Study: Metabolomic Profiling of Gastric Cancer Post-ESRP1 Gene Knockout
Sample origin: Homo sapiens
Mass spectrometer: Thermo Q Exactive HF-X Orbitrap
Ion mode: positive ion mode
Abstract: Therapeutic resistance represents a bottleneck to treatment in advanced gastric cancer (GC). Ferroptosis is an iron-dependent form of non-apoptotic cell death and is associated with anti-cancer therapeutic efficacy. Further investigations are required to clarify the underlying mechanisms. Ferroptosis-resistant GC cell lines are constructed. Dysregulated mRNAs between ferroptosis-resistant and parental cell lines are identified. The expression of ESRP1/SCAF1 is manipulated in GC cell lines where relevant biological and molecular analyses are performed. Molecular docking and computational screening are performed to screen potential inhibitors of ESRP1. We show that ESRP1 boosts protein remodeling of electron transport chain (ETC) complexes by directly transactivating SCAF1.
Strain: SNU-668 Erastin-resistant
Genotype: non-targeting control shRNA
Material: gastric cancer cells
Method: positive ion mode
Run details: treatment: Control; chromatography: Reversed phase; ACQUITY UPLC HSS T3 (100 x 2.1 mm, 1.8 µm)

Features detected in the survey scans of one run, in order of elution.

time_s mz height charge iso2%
29 249.037 1.9e6 - -
29 186.077 1.7e6 - -
29 115.087 1.6e6 - -
29 350.985 1.6e6 - -
29 262.103 1.6e6 - -
29 349.938 1.6e6 - -
29 340.025 1.4e6 - -
29 365.912 1.4e6 - -
29 114.055 1.3e6 - -
29 175.057 1.2e6 - -
29 190.082 1.1e6 - -
29 329.003 8.9e5 - -
29 215.056 8.5e5 - -
30 511.095 6.8e6 - -
30 332.094 4.0e6 - -
30 114.066 4.0e6 - -
30 260.196 3.5e6 - -
30 233.063 2.8e6 - -
30 489.114 2.3e6 - -
30 177.087 2.1e6 - -
30 533.077 1.9e6 - -
30 668.024 1.3e6 - -
30 549.051 1.2e6 - -
30 200.076 1.2e6 - -
30 265.111 4.5e6 - -
30 173.042 3.3e6 - -
30 170.032 2.9e6 - -
30 431.235 2.5e6 - -
30 154.059 2.5e6 - -
30 244.632 1.6e6 - -
30 527.069 1.3e6 - -
30 354.076 1.3e6 - -
30 189.016 1.1e6 - -
30 264.097 1.0e6 - -
31 154.026 7.0e6 - -
31 160.034 5.3e6 - -
31 115.037 4.6e6 - -
31 144.126 4.3e6 - -
31 260.171 3.6e6 - -
31 244.079 2.9e6 - -
31 288.228 2.6e6 - -
31 488.257 2.5e6 - -
31 260.053 2.5e6 - -
31 351.068 2.2e6 - -
31 225.132 2.0e6 - -
31 205.082 1.8e6 - -
31 158.129 1.8e6 - -
31 263.087 1.6e6 - -
31 242.115 1.4e6 - -
31 374.214 1.2e6 - -
31 335.094 1.1e6 - -
31 329.192 1.1e6 - -
31 161.092 1.0e6 - -
31 369.249 8.9e5 - -
31 317.192 5.1e6 - -
31 134.027 5.0e6 - -
31 348.069 4.3e6 - -
31 173.092 3.9e6 - -
31 386.046 3.4e6 - -
31 224.128 3.3e6 - -
31 384.980 3.2e6 - -
31 370.051 2.8e6 - -
31 369.006 2.5e6 - -
31 230.113 2.1e6 - -
31 686.097 1.8e6 - -
31 88.022 1.7e6 - -
31 165.100 1.4e6 - -
31 402.020 1.4e6 - -
31 208.616 1.3e6 - -
31 386.025 1.2e6 - -
31 272.171 1.2e6 - -
31 362.014 1.2e6 - -
31 282.048 1.1e6 - -
31 664.115 1.1e6 - -
31 232.896 1.1e6 - -
31 244.129 1.1e6 - -
31 564.049 1.0e6 - -
31 282.119 9.5e5 - -
31 386.889 9.0e5 - -
32 160.133 1.2e7 1 -
32 230.186 6.4e6 1 -
32 85.029 2.5e6 - -
32 136.075 2.3e6 - -
32 390.010 2.2e6 - -
32 187.108 1.9e6 - -
32 241.154 1.8e6 - -
32 178.024 1.5e6 - -
32 194.117 1.3e6 - -
32 158.117 1.1e6 - -
32 408.028 9.4e5 - -
32 392.033 8.6e5 - -
32 298.818 8.2e5 - -
32 322.054 8.0e5 - -
32 112.896 1.3e7 - -
32 222.867 9.3e5 - -
32 421.927 9.2e5 - -
32 215.964 7.7e5 - -
32 291.069 9.1e6 - -
32 140.068 5.1e6 - -
32 156.042 3.0e6 - -
32 162.050 2.8e6 - -
32 196.983 1.9e6 - -
32 374.795 1.0e6 - -
32 336.838 8.9e5 - -
33 181.009 2.5e6 - -
33 160.920 1.2e6 - -
33 148.004 7.5e5 - -
33 163.071 7.4e5 - -
33 367.138 2.4e6 - -
33 194.022 1.6e6 - -
33 185.990 1.5e6 - -
33 297.967 1.3e6 - -
33 226.045 1.3e6 - -
33 178.992 1.2e6 - -
33 242.018 1.2e6 - -
33 333.965 1.1e6 - -
33 335.923 1.0e6 - -
33 90.057 9.4e5 - -
33 310.175 9.4e5 - -
33 209.996 8.9e5 - -
33 117.068 8.5e5 - -
33 105.114 8.5e5 - -
34 135.003 8.0e6 - -
34 86.097 7.1e6 - -
34 76.040 5.7e6 - -
34 204.063 5.6e6 - -
34 123.055 5.5e6 - -
34 278.880 4.7e6 - -
34 150.977 4.3e6 - -
34 262.906 4.1e6 - -
34 220.037 3.1e6 - -
34 125.000 2.3e6 - -
34 294.854 2.1e6 - -
34 296.983 1.5e6 - -
34 445.972 1.4e6 - -
34 313.941 1.2e6 - -
34 382.865 1.2e6 - -
34 400.050 1.1e6 - -
34 166.951 1.1e6 - -
34 76.022 8.5e5 - -
34 185.076 9.9e6 - -
34 326.013 7.4e6 - -
34 398.839 2.5e6 - -
34 374.036 1.9e6 - -
34 87.056 1.6e6 - -
34 116.048 1.5e6 - -
34 152.032 1.5e6 - -
34 74.024 1.4e6 - -
34 292.073 1.1e6 - -
34 184.028 9.4e5 - -
34 160.025 8.2e5 - -
35 330.072 1.2e7 1 -
35 123.044 8.4e6 - -
35 346.047 5.4e6 - -
35 119.049 3.8e6 - -
35 344.058 3.4e6 - -
35 352.054 3.2e6 - -
35 88.040 2.6e6 - -
35 368.028 2.5e6 - -
35 313.029 2.4e6 - -
35 269.087 2.4e6 - -
35 304.031 2.3e6 - -
35 218.138 2.2e6 - -
35 142.026 1.8e6 - -
35 162.076 1.7e6 - -
35 360.032 1.6e6 - -
35 175.998 1.1e6 - -
35 189.123 1.1e6 - -
35 235.993 1.0e6 - -
35 83.061 1.0e6 - -
35 220.019 9.2e5 - -
35 414.813 8.6e5 - -
35 262.103 8.2e5 - -
35 152.062 7.7e5 - -
35 229.154 7.6e5 - -
35 165.054 1.3e7 1 -
35 198.037 4.4e6 - -
35 147.044 3.7e6 - -
35 138.043 3.6e6 - -
35 148.042 3.4e6 - -
35 267.058 3.0e6 - -
35 91.058 2.1e6 - -
35 318.119 1.6e6 - -
35 213.123 1.2e6 - -
35 387.016 1.2e6 - -
35 214.011 1.0e6 - -
35 263.087 9.7e5 - -
35 94.045 8.4e5 - -
35 382.014 8.3e5 - -
35 271.074 8.2e5 - -
35 194.966 8.1e5 - -
36 103.112 6.4e6 - -
36 295.066 4.7e6 - -
36 311.039 3.0e6 - -
36 252.109 2.5e6 - -
36 254.124 2.3e6 - -
36 286.096 1.6e6 - -
36 151.058 1.3e6 - -
36 329.003 1.1e6 - -
36 110.035 9.6e5 - -
